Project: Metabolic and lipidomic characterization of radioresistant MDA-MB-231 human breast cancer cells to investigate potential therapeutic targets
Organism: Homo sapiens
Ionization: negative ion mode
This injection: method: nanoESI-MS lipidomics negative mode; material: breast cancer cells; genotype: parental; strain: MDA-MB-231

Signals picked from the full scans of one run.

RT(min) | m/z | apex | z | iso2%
1.42 | 885.5 | 7.8e3 | - | -
1.42 | 535.8 | 6.3e3 | - | -
1.42 | 585.1 | 1.0e4 | - | -
1.42 | 578.1 | 5.8e3 | - | -
1.42 | 785.3 | 6.7e3 | - | -
1.42 | 787.5 | 7.4e3 | - | -
1.43 | 593.6 | 6.2e3 | - | -
1.43 | 760.4 | 8.0e3 | 1 | -
1.43 | 863.6 | 6.0e3 | 1 | -
1.44 | 565.0 | 9.1e3 | - | -
1.44 | 562.2 | 8.8e3 | - | -
1.44 | 566.1 | 7.7e3 | 1 | -
1.45 | 584.5 | 9.5e3 | - | -
1.45 | 586.9 | 7.3e3 | - | -
1.45 | 562.8 | 1.2e4 | - | -
1.45 | 885.6 | 9.4e3 | - | -
1.45 | 536.4 | 6.8e3 | - | -
1.45 | 536.1 | 5.9e3 | - | -
1.45 | 835.5 | 5.8e3 | - | -
1.46 | 565.7 | 6.5e3 | 1 | -
1.46 | 584.7 | 9.6e3 | - | -
1.46 | 788.1 | 8.3e3 | 1 | -
1.46 | 596.2 | 6.3e3 | - | -
1.46 | 563.3 | 1.4e4 | - | -
1.46 | 585.1 | 1.1e4 | - | -
1.46 | 534.9 | 8.0e3 | - | -
1.46 | 787.2 | 7.7e3 | - | -
1.46 | 610.4 | 6.0e3 | - | -
1.46 | 563.0 | 1.4e4 | - | -
1.47 | 594.4 | 9.0e3 | - | -
1.47 | 608.5 | 6.0e3 | - | -
1.47 | 609.0 | 5.9e3 | - | -
1.47 | 788.5 | 1.1e4 | - | -
1.47 | 785.5 | 9.2e3 | - | -
1.47 | 759.9 | 7.4e3 | - | -
1.47 | 561.8 | 5.8e3 | - | -
1.48 | 585.3 | 8.5e3 | - | -
1.48 | 584.2 | 7.1e3 | - | -
1.48 | 565.3 | 8.0e3 | - | -
1.48 | 887.6 | 7.8e3 | - | -
1.48 | 596.2 | 6.4e3 | - | -
1.49 | 595.2 | 5.9e3 | - | -
1.49 | 885.6 | 8.6e3 | - | -
1.49 | 561.0 | 6.9e3 | - | -
1.49 | 584.3 | 8.1e3 | - | -
1.50 | 807.6 | 5.8e3 | - | -
1.50 | 584.8 | 1.1e4 | - | -
1.51 | 568.2 | 6.2e3 | - | -
1.51 | 584.5 | 9.3e3 | - | -
1.51 | 788.7 | 8.3e3 | - | -
1.51 | 787.3 | 7.2e3 | - | -
1.51 | 565.1 | 1.0e4 | 1 | -
1.51 | 536.7 | 7.7e3 | - | -
1.51 | 885.6 | 9.8e3 | - | -
1.52 | 563.3 | 1.3e4 | - | -
1.52 | 610.4 | 6.6e3 | - | -
1.52 | 788.4 | 9.8e3 | - | -
1.52 | 537.2 | 9.8e3 | - | -
1.52 | 564.4 | 8.8e3 | - | -
1.52 | 887.6 | 7.1e3 | - | -
1.52 | 567.3 | 6.1e3 | - | -
1.53 | 747.6 | 6.4e3 | - | -
1.53 | 564.1 | 1.0e4 | - | -
1.53 | 593.7 | 7.6e3 | - | -
1.53 | 863.6 | 6.5e3 | - | -
1.53 | 587.1 | 6.0e3 | - | -
1.53 | 566.1 | 8.0e3 | - | -
1.53 | 595.2 | 6.1e3 | - | -
1.53 | 760.6 | 8.4e3 | - | -
1.53 | 563.8 | 7.4e3 | - | -
1.54 | 616.0 | 6.2e3 | - | -
1.54 | 788.2 | 8.0e3 | - | -
1.54 | 596.2 | 6.9e3 | - | -
1.54 | 562.2 | 7.4e3 | - | -
1.54 | 785.4 | 7.0e3 | - | -
1.54 | 608.1 | 6.1e3 | - | -
1.55 | 608.9 | 6.1e3 | - | -
1.55 | 760.3 | 8.3e3 | - | -
1.55 | 563.0 | 1.5e4 | - | -
1.56 | 586.9 | 6.5e3 | - | -
1.56 | 586.0 | 7.1e3 | - | -
1.56 | 788.3 | 9.1e3 | - | -
1.56 | 565.3 | 7.9e3 | - | -
1.56 | 787.6 | 6.2e3 | - | -
1.57 | 594.2 | 1.3e4 | - | -
1.57 | 588.1 | 6.1e3 | - | -
1.57 | 596.2 | 6.1e3 | - | -
1.57 | 568.1 | 6.5e3 | - | -
1.57 | 584.3 | 8.0e3 | - | -
1.57 | 885.6 | 9.8e3 | 1 | -
1.58 | 587.0 | 6.8e3 | - | -
1.58 | 789.4 | 5.9e3 | - | -
1.58 | 536.1 | 5.9e3 | - | -
1.58 | 593.8 | 8.4e3 | - | -
1.58 | 863.6 | 6.7e3 | 1 | -
1.58 | 835.6 | 6.3e3 | - | -
1.58 | 586.0 | 6.2e3 | - | -
1.58 | 747.5 | 5.9e3 | - | -
1.58 | 786.1 | 1.3e4 | - | -
1.58 | 536.5 | 7.0e3 | - | -
1.59 | 562.5 | 1.0e4 | - | -
1.59 | 887.6 | 6.1e3 | 1 | -
1.59 | 578.2 | 6.1e3 | - | -
1.59 | 595.2 | 5.9e3 | - | -
1.60 | 788.2 | 9.4e3 | - | -
1.60 | 584.5 | 9.2e3 | - | -
1.60 | 564.6 | 6.7e3 | - | -
1.60 | 885.7 | 9.7e3 | - | -
1.60 | 760.4 | 8.2e3 | 1 | -
1.61 | 565.0 | 1.0e4 | - | -
1.61 | 885.6 | 8.9e3 | 1 | -
1.61 | 561.4 | 6.4e3 | - | -
1.61 | 535.1 | 8.2e3 | - | -
1.61 | 747.6 | 5.9e3 | - | -
1.61 | 565.3 | 8.9e3 | - | -
1.62 | 563.1 | 1.4e4 | - | -
1.62 | 585.2 | 1.0e4 | - | -
1.62 | 594.0 | 9.1e3 | - | -
1.62 | 559.0 | 6.3e3 | - | -
1.62 | 534.7 | 5.9e3 | - | -
1.62 | 584.9 | 1.2e4 | - | -
1.62 | 536.5 | 6.8e3 | - | -
1.63 | 564.7 | 6.2e3 | - | -
1.63 | 610.0 | 6.1e3 | - | -
1.63 | 595.1 | 5.8e3 | - | -
1.63 | 786.1 | 1.2e4 | - | -
1.63 | 788.4 | 1.0e4 | - | -
1.63 | 608.2 | 5.8e3 | - | -
1.63 | 568.3 | 6.2e3 | - | -
1.64 | 566.1 | 7.4e3 | - | -
1.64 | 561.9 | 6.9e3 | - | -
1.64 | 808.1 | 5.8e3 | - | -
1.64 | 563.0 | 1.3e4 | - | -
1.64 | 562.7 | 1.2e4 | - | -
1.64 | 537.2 | 1.2e4 | - | -
1.65 | 760.1 | 8.0e3 | - | -
1.66 | 885.6 | 9.8e3 | - | -
1.66 | 596.2 | 6.0e3 | - | -
1.66 | 536.4 | 7.8e3 | - | -
1.66 | 616.1 | 6.6e3 | - | -
1.66 | 562.9 | 1.3e4 | - | -
1.67 | 747.5 | 6.3e3 | - | -
1.67 | 759.4 | 5.8e3 | - | -
1.67 | 785.5 | 7.6e3 | - | -
1.67 | 807.5 | 5.8e3 | - | -
1.68 | 788.3 | 9.4e3 | - | -
1.68 | 566.1 | 7.4e3 | - | -
1.68 | 586.7 | 7.2e3 | - | -
1.68 | 563.8 | 8.8e3 | - | -
1.68 | 887.6 | 6.7e3 | - | -
1.68 | 561.9 | 6.3e3 | - | -
1.68 | 610.4 | 5.8e3 | - | -
1.69 | 585.0 | 1.2e4 | - | -
1.69 | 565.1 | 1.1e4 | - | -
1.69 | 584.5 | 8.7e3 | - | -
1.70 | 566.4 | 7.9e3 | - | -
1.70 | 760.0 | 7.4e3 | - | -
1.70 | 509.1 | 5.9e3 | - | -
1.71 | 565.1 | 9.3e3 | - | -
1.71 | 584.4 | 8.6e3 | - | -
1.71 | 563.1 | 1.3e4 | - | -
1.71 | 561.1 | 7.4e3 | - | -
1.71 | 586.1 | 6.0e3 | - | -
1.72 | 564.2 | 9.7e3 | - | -
1.72 | 535.3 | 7.8e3 | - | -
1.72 | 535.0 | 7.8e3 | - | -
1.72 | 610.6 | 6.1e3 | - | -
1.73 | 584.8 | 1.1e4 | - | -
1.73 | 786.2 | 1.1e4 | - | -
1.73 | 536.0 | 5.9e3 | - | -
1.73 | 785.7 | 1.0e4 | - | -
1.73 | 537.0 | 1.1e4 | - | -
1.73 | 596.2 | 5.8e3 | - | -
1.73 | 596.4 | 5.9e3 | - | -
1.73 | 785.4 | 5.8e3 | - | -
1.74 | 594.2 | 1.1e4 | - | -
1.74 | 616.3 | 6.9e3 | - | -
1.74 | 563.8 | 6.1e3 | - | -
1.74 | 586.8 | 6.8e3 | - | -
1.74 | 568.2 | 6.2e3 | - | -
1.74 | 835.6 | 5.8e3 | - | -
1.74 | 564.4 | 9.3e3 | - | -
1.74 | 788.6 | 9.0e3 | - | -
1.74 | 616.1 | 6.3e3 | - | -
1.75 | 747.8 | 5.9e3 | - | -
1.75 | 536.6 | 8.7e3 | - | -
1.75 | 535.7 | 6.0e3 | - | -
1.75 | 558.8 | 5.8e3 | - | -
1.75 | 887.6 | 7.3e3 | - | -
1.75 | 885.6 | 1.0e4 | - | -
1.75 | 863.5 | 6.5e3 | - | -
1.76 | 563.3 | 1.1e4 | - | -
1.77 | 537.2 | 1.0e4 | 1 | -
1.77 | 788.4 | 1.0e4 | - | -
1.77 | 594.4 | 7.9e3 | - | -
1.78 | 585.8 | 6.4e3 | - | -
1.78 | 596.1 | 5.8e3 | 1 | -
1.78 | 563.0 | 1.4e4 | - | -
1.79 | 584.7 | 9.3e3 | - | -
1.79 | 536.6 | 6.5e3 | - | -
1.79 | 786.4 | 1.1e4 | - | -
1.79 | 561.0 | 6.7e3 | - | -
1.79 | 616.0 | 6.2e3 | 1 | -
1.80 | 747.6 | 6.3e3 | - | -
1.80 | 786.4 | 9.3e3 | - | -
1.80 | 566.3 | 5.9e3 | - | -
1.81 | 566.1 | 7.5e3 | 1 | -
1.81 | 535.1 | 9.3e3 | - | -
1.81 | 563.0 | 1.4e4 | - | -
1.81 | 565.0 | 8.6e3 | - | -
1.82 | 585.1 | 1.1e4 | - | -
1.82 | 564.1 | 1.0e4 | - | -
1.82 | 760.5 | 7.8e3 | - | -
1.82 | 536.5 | 7.2e3 | - | -
1.82 | 596.2 | 5.9e3 | 1 | -
1.82 | 787.8 | 6.3e3 | - | -
1.83 | 563.7 | 8.8e3 | - | -
1.83 | 786.8 | 7.7e3 | - | -
1.83 | 566.2 | 7.3e3 | - | -
1.83 | 584.0 | 6.4e3 | - | -
1.83 | 788.5 | 9.4e3 | - | -
1.83 | 616.0 | 6.1e3 | - | -
1.83 | 594.2 | 1.0e4 | 1 | -
1.84 | 785.5 | 8.7e3 | - | -
1.85 | 885.6 | 1.1e4 | 1 | -
1.85 | 610.9 | 5.8e3 | - | -
1.85 | 561.3 | 6.7e3 | - | -
1.86 | 562.5 | 8.3e3 | - | -
1.86 | 596.2 | 5.8e3 | - | -
1.86 | 887.6 | 6.8e3 | 1 | -
1.86 | 537.0 | 1.1e4 | - | -
1.86 | 535.3 | 6.9e3 | - | -
1.87 | 565.1 | 9.9e3 | - | -
1.87 | 887.6 | 7.7e3 | - | -
1.88 | 563.6 | 9.4e3 | - | -
1.88 | 565.8 | 6.0e3 | - | -
1.89 | 594.2 | 1.1e4 | - | -
1.89 | 568.1 | 6.0e3 | - | -
1.89 | 747.6 | 6.0e3 | - | -
1.89 | 537.0 | 1.1e4 | - | -
1.89 | 885.6 | 8.2e3 | - | -
1.89 | 760.1 | 7.6e3 | - | -
1.90 | 565.0 | 9.5e3 | - | -
1.90 | 585.0 | 1.1e4 | - | -
1.90 | 593.9 | 7.9e3 | - | -
1.90 | 887.5 | 6.0e3 | - | -
1.91 | 788.7 | 9.3e3 | 1 | -
1.91 | 563.2 | 1.5e4 | - | -
1.91 | 536.5 | 5.8e3 | - | -
1.92 | 863.6 | 6.1e3 | - | -
1.92 | 785.4 | 7.5e3 | - | -
1.93 | 885.6 | 1.1e4 | 1 | -
1.93 | 537.3 | 9.5e3 | 1 | -
1.94 | 887.6 | 6.6e3 | 1 | -
1.94 | 535.1 | 8.3e3 | - | -
1.95 | 536.2 | 5.8e3 | - | -
1.96 | 788.8 | 6.1e3 | - | -
1.96 | 786.6 | 1.0e4 | - | -
1.96 | 564.4 | 8.5e3 | - | -
1.98 | 863.6 | 6.3e3 | - | -
